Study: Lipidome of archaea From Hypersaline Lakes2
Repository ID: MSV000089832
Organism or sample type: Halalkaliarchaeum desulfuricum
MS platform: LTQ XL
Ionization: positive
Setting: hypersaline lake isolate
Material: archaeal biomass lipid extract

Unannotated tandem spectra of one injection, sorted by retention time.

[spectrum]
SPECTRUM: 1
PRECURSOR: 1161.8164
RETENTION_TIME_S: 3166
# m/z RelativeIntensity
1133.3397 100
602.3978 36
1116.0818 28
1134.1038 24
1088.5847 22
1140.4989 22
1130.4147 18
881.5018 17
1128.1748 16
1135.2024 14
1136.1843 13
1127.3083 12
1089.9866 12
537.2954 11

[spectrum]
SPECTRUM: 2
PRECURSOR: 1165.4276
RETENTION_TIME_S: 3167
# m/z RelativeIntensity
1133.7307 100
1140.5518 30
1137.6987 29
1132.9377 27
1136.1824 25
1116.1348 23
1089.8926 21
602.4725 19
1026.9788 19
603.5823 18
537.3413 17
1160.3190 17
1138.6274 16
1162.9143 16

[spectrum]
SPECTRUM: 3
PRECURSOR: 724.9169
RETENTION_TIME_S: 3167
# m/z RelativeIntensity
716.1851 100
591.1272 67
694.3246 19
672.2775 18
251.7410 16
339.4043 15
265.1357 14
177.1681 13
221.1206 13
229.8582 12
273.8105 12
383.3348 11
398.7648 11
354.9481 11

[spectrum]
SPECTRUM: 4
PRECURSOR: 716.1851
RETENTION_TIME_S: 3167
# m/z RelativeIntensity
591.1674 100
672.0149 44
273.8201 38
582.7740 30
295.6882 24
449.8070 18
515.6586 18
399.1361 18
354.9442 16
376.7133 15
694.0997 15
388.4146 14
383.3324 14
620.3113 14

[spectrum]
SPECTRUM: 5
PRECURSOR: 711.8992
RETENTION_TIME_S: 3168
# m/z RelativeIntensity
703.2270 100
590.8832 22
591.6287 18
386.0156 12
341.9996 12
659.2372 10
694.4584 9
221.1367 9
177.1311 9
357.2652 8
313.1941 8
251.7553 8
273.8541 8
363.7316 8

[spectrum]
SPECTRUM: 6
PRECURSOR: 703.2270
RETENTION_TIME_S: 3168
# m/z RelativeIntensity
591.0754 100
363.8716 45
251.7712 43
273.7340 34
659.3453 33
341.8127 30
681.0259 27
295.7672 23
357.2240 22
313.3326 20
265.1662 20
537.9276 18
681.7440 16
385.7574 15

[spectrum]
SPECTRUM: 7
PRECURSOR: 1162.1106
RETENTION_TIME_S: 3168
# m/z RelativeIntensity
1133.2368 100
1134.0939 66
602.4756 25
1115.6099 22
1130.0654 16
1159.1635 15
689.5390 15
1087.5765 15
1152.4783 14
1140.4386 12
1116.3596 12
1135.3142 12
1114.2175 12
1127.6541 10

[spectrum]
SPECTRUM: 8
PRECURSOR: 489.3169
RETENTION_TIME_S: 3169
# m/z RelativeIntensity
480.9816 100
277.0969 69
400.2351 33
394.4611 27
479.0384 26
478.2951 22
477.6706 18
472.5496 13
305.9939 11
235.1947 11
469.5269 9
482.0057 9
395.1751 6
335.1496 6

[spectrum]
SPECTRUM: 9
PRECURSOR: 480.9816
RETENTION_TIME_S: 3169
# m/z RelativeIntensity
472.3259 100
473.1148 43
470.3445 32
295.8318 24
471.1193 24
273.7468 17
251.8262 13
243.1536 11
177.1594 9
394.7627 9
309.0781 8
458.8424 7
437.7482 7
265.2372 7

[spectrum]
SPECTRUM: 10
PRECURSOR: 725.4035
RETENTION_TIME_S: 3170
# m/z RelativeIntensity
716.0511 100
591.1414 69
716.7643 58
672.2975 19
221.2014 18
592.1581 16
251.8386 16
273.8775 14
229.7973 13
694.8477 13
376.9844 12
177.1857 11
265.2789 11
383.2209 11

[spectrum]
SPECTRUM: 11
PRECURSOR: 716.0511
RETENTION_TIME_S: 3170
# m/z RelativeIntensity
591.0064 100
694.0726 53
672.0241 46
273.7748 34
383.2228 29
229.8575 21
317.9967 18
177.1576 18
515.4927 16
547.1224 14
398.7444 14
326.3473 13
221.2544 13
650.2853 12

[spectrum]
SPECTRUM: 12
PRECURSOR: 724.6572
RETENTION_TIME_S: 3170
# m/z RelativeIntensity
716.2393 100
591.1653 95
694.3234 27
273.8172 25
177.2258 22
355.0011 21
672.7833 18
339.3340 17
383.2808 17
265.2308 16
376.9557 14
707.9955 14
309.2755 12
715.2218 12
